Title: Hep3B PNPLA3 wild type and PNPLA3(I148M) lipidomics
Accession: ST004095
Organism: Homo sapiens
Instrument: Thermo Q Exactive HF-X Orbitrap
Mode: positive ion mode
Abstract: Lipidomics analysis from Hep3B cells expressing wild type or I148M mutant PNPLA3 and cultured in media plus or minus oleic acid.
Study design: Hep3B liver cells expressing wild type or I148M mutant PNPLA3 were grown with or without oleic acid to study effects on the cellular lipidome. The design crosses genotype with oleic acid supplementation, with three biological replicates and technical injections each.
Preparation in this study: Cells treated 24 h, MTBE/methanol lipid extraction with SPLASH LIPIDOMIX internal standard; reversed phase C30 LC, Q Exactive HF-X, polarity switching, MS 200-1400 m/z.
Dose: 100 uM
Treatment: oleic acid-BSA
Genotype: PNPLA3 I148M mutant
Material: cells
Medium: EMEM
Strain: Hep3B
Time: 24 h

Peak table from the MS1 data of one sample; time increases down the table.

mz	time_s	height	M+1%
914.7802	1112	1.7e6	75
909.7438	1112	8.5e5	71
845.6623	1113	1.9e6	48
383.3306	1113	1.4e6	-
945.7536	1113	9.4e5	61
367.3356	1113	7.7e5	-
820.7028	1113	6.7e5	-
992.7684	1113	6.6e5	-
1350.3708	1113	6.2e5	109
603.5345	1114	1.6e6	39
785.6065	1114	9.6e5	-
521.4564	1114	6.7e5	-
1428.9902	1114	5.3e5	96
575.5029	1114	1.2e6	-
939.7397	1114	6.6e5	-
522.5604	1114	5.7e5	-
519.4406	1114	5.3e5	-
636.6651	1115	7.1e6	49
918.8112	1115	6.6e6	73
892.7939	1115	6.4e6	65
897.7507	1115	3.4e6	39
923.7664	1115	3.3e6	62
945.8224	1115	1.5e6	69
577.5184	1115	1.4e6	-
883.7758	1115	1.3e6	58
601.5187	1115	1.2e6	47
658.6472	1115	9.2e5	43
913.7236	1115	7.9e5	70
680.7031	1115	5.5e5	-
862.7489	1116	2.2e6	69
555.5532	1116	1.6e6	39
857.7596	1116	9.8e5	76
802.6947	1116	5.9e5	-
795.6470	1117	3.9e6	51
836.7333	1117	1.9e6	60
811.6215	1118	1.3e6	49
916.7388	1119	6.6e6	67
921.6941	1119	1.5e6	61
1390.9749	1119	1.2e6	79
872.7129	1120	2.0e6	64
678.6758	1120	1.1e6	59
937.6681	1120	5.9e5	74
846.6962	1121	1.0e6	53
864.7646	1122	5.3e6	59
947.7102	1122	2.0e6	74
896.7383	1122	1.6e6	-
963.6843	1122	7.4e5	72
1400.9671	1122	6.2e5	69
911.7091	1122	6.2e5	79
972.7707	1122	5.4e5	-
369.3514	1123	2.9e6	28
966.8121	1123	1.2e6	-
1421.9430	1123	6.4e5	91
277.2161	1123	5.4e5	-
663.5710	1123	1.1e6	47
660.6653	1123	7.9e5	-
845.6627	1124	3.4e6	57
916.7953	1124	2.5e6	92
973.7257	1124	1.3e6	75
1399.9635	1124	8.8e5	-
295.2266	1124	6.7e5	-
1416.9899	1125	5.4e6	81
967.8182	1125	2.3e6	-
922.7516	1125	1.5e6	-
861.6374	1125	1.4e6	60
783.6452	1125	7.9e5	61
726.6598	1125	7.7e5	59
757.6309	1125	5.9e5	56
495.4407	1125	5.5e5	-
778.6914	1126	4.5e6	54
752.6759	1126	2.7e6	57
521.4561	1126	8.4e5	37
871.6785	1127	7.0e6	58
887.6520	1127	3.2e6	61
942.8096	1128	2.1e6	69
904.7969	1128	5.7e5	69
1493.0206	1129	1.2e6	91
1447.9585	1129	1.1e6	91
802.7639	1129	8.3e5	53
954.7897	1130	1.6e6	71
790.7599	1130	1.4e6	65
921.8276	1130	1.4e6	-
800.6874	1130	6.4e5	-
1425.3908	1130	6.1e5	118
959.7425	1130	5.6e5	59
913.6679	1131	4.2e6	57
948.7659	1131	1.9e6	63
1425.9784	1131	1.5e6	96
928.7716	1131	1.0e6	73
547.4719	1131	9.8e5	35
895.8127	1131	9.4e5	34
934.7859	1131	8.2e5	56
768.7073	1131	6.2e5	-
621.4872	1131	5.3e5	41
866.7774	1131	1.6e6	45
828.7100	1131	1.0e6	-
883.7331	1131	5.5e5	-
910.7510	1131	5.4e5	-
989.6983	1132	1.2e6	80
682.6139	1132	1.0e6	-
973.7258	1133	2.9e6	72
995.7831	1133	2.5e6	62
963.6832	1133	1.0e6	68
1473.9737	1133	6.5e5	90
1469.0210	1134	7.3e6	87
947.7095	1134	2.6e6	73
964.7952	1134	1.7e6	77
994.7858	1134	1.4e6	-
1451.9937	1134	9.2e5	99
760.6911	1134	6.9e5	-
488.4820	1134	6.5e5	-
885.6923	1134	5.7e5	-
923.7098	1135	3.4e6	66
854.7234	1135	2.2e6	62
938.7809	1135	1.1e6	71
804.7105	1136	5.1e6	54
994.8421	1136	1.3e6	62
809.6623	1136	1.3e6	44
939.6837	1136	1.2e6	79
968.8237	1137	1.9e6	-
1431.0052	1138	8.9e5	84
922.8309	1138	5.6e5	-
894.8043	1139	1.8e6	-
604.5381	1139	7.0e5	-
926.7845	1139	6.2e5	-
821.6627	1139	5.5e6	54
837.6366	1139	1.7e6	50
899.7575	1139	1.5e6	32
930.7539	1139	8.2e5	72
790.6917	1140	5.4e6	58
863.6518	1140	2.5e6	58
947.8395	1140	6.8e5	52
956.7690	1141	9.6e5	59
367.3355	1142	1.3e6	27
1495.0356	1142	1.2e6	90
992.8281	1143	1.4e6	81
297.2418	1143	6.2e5	-
703.5399	1143	5.7e5	-
256.2631	1143	5.4e5	-
687.5686	1143	5.2e5	-
787.6217	1144	3.8e6	63
822.7156	1144	3.5e6	51
759.6724	1144	1.5e6	-
1457.0192	1144	1.3e6	85
682.6145	1144	8.7e5	-
801.6900	1144	6.7e5	-
835.6774	1144	5.2e5	-
813.6366	1145	6.1e6	58
495.4405	1145	5.4e6	38
848.7329	1145	4.6e6	60
854.7223	1145	3.5e6	50
467.4090	1145	2.6e6	35
745.6283	1145	2.3e6	33
369.3512	1145	2.2e6	-
949.7244	1145	2.1e6	72
1015.7139	1145	1.1e6	56
1515.3513	1145	1.1e6	116
1546.3197	1145	1.0e6	120
965.6978	1145	9.0e5	72
799.2723	1145	8.1e5	62
786.2228	1145	7.6e5	-
1520.3050	1145	7.3e5	104
809.7401	1145	6.7e5	-
983.7874	1145	6.2e5	-
760.5241	1145	6.0e5	-
1000.7984	1145	5.4e5	-
493.4245	1146	5.5e6	38
520.5082	1146	3.0e6	44
750.6960	1146	2.1e6	69
999.7411	1146	1.9e6	81
523.4718	1146	1.8e6	35
1021.7963	1146	1.3e6	59
1572.3360	1146	1.1e6	95
504.0405	1146	9.2e5	-
946.8341	1146	8.9e5	-
1401.9794	1146	8.6e5	110
383.3301	1146	6.8e5	-
645.6286	1146	6.0e5	-
205.0745	1146	5.9e5	-
279.2315	1146	5.5e5	-
892.7951	1147	4.9e6	57
1567.3799	1147	2.0e6	97
973.7250	1147	1.9e6	80
1541.3632	1147	1.7e6	110
802.7637	1147	9.7e5	-
778.7625	1147	8.5e5	-
904.8316	1147	5.7e5	-
880.7335	1148	5.5e6	69
1419.0047	1148	4.9e6	80
577.5177	1148	1.3e6	41
1392.9889	1148	1.1e6	79
944.8225	1148	1.0e6	-
1038.8529	1148	8.0e5	-
824.7233	1148	7.8e5	-
911.7087	1148	7.5e5	50
990.7012	1148	7.5e5	-
804.7785	1148	4.5e6	66
830.7241	1148	4.3e6	60
1598.3517	1148	8.6e5	-
811.9174	1149	6.5e5	-
